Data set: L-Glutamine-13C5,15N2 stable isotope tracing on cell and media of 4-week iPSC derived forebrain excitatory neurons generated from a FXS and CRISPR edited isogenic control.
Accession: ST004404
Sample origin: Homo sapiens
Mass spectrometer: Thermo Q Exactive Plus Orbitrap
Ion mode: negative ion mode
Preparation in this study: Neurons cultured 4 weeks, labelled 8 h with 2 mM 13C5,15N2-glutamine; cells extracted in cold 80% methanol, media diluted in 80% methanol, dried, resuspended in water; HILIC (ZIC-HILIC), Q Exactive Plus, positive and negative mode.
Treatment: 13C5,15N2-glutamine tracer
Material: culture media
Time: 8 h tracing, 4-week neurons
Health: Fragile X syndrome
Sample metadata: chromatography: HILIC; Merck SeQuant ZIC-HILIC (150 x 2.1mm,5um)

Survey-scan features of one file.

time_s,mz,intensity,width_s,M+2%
384,94.979,5.5e6,43,-
389,107.035,1.5e7,13,-
389,109.040,8.7e6,13,-
389,83.024,8.6e6,9,-
389,132.056,7.1e6,13,3
389,145.051,7.0e6,13,-
389,91.029,5.6e6,9,-
389,148.051,3.6e6,13,-
389,134.035,3.4e6,13,-
389,92.024,3.3e6,13,-
389,120.056,3.2e6,13,-
389,122.035,3.1e6,13,-
389,130.040,3.1e6,13,11
389,105.045,2.9e6,9,63
389,136.051,2.8e6,13,-
389,163.062,2.5e6,13,-
389,159.067,2.2e6,13,-
389,90.008,2.2e6,13,-
389,123.055,2.1e6,13,5
389,150.066,2.1e6,13,-
389,124.051,2.1e6,13,-
389,82.040,2.0e6,9,-
389,107.024,2.0e6,13,-
389,147.067,1.8e6,13,10
389,110.035,1.7e6,13,-
389,99.019,1.7e6,9,-
389,95.024,1.6e6,13,-
389,162.066,1.6e6,13,-
389,93.008,1.5e6,13,-
389,121.040,1.5e6,13,-
389,149.046,1.4e6,13,-
390,82.029,3.5e6,9,9
392,81.045,2.4e6,22,-
393,114.055,2.2e6,26,-
399,180.066,6.6e6,16,-
402,131.035,6.3e6,9,-
402,91.029,5.3e6,12,-
402,118.040,4.3e6,9,-
402,130.040,4.0e6,9,-
402,157.051,4.0e6,9,-
402,171.067,3.6e6,9,-
402,121.051,3.4e6,9,-
402,105.045,3.2e6,9,-
402,136.051,3.2e6,9,-
402,133.051,3.0e6,9,-
402,186.078,2.5e6,9,-
402,175.062,2.4e6,9,-
402,172.062,1.9e6,9,-
402,189.078,1.8e6,9,-
402,144.056,1.7e6,9,-
402,198.078,1.6e6,9,-
402,187.062,1.5e6,9,-
402,177.077,1.5e6,9,-
402,160.051,1.5e6,9,-
402,202.073,1.4e6,7,-
406,94.979,5.4e6,10,-
407,172.957,2.1e6,72,-
413,94.979,5.3e6,27,-
419,106.040,1.5e7,7,-
419,91.029,2.8e6,17,-
428,215.033,8.1e6,12,34
428,78.918,1.4e6,7,-
428,226.996,1.4e6,13,35
429,80.916,1.7e6,14,-
431,83.024,2.4e6,4,-
432,135.029,5.4e6,10,-
432,208.934,3.7e6,12,-
432,94.924,1.7e6,9,-
432,210.931,1.5e6,12,-
435,285.046,4.4e6,13,4
435,286.912,1.5e6,21,-
436,94.924,2.2e6,16,-
438,217.048,1.6e7,17,34
438,96.969,8.0e6,13,-
438,130.888,4.0e6,20,-
438,181.071,3.4e6,17,-
439,92.927,3.0e6,13,-
442,106.040,1.2e7,6,-
442,107.035,3.6e6,6,-
442,132.056,2.8e6,6,-
442,131.035,2.1e6,6,-
442,145.051,1.9e6,6,-
442,130.040,1.5e6,6,-
442,157.051,1.4e6,6,-
444,98.966,3.0e6,14,-
448,96.969,8.2e6,9,-
448,128.034,4.1e6,26,-
448,128.891,3.3e6,20,-
448,92.927,3.0e6,6,-
448,232.925,1.8e6,20,-
448,132.885,1.6e6,20,-
449,308.099,4.6e6,5,2
449,319.007,2.3e6,6,41
449,283.030,2.0e6,6,3
449,117.018,1.6e6,20,-
451,215.033,5.6e7,16,34
451,142.050,1.5e6,24,-
454,109.040,2.1e6,7,-
461,94.979,5.8e6,19,-
462,118.050,1.9e7,13,-
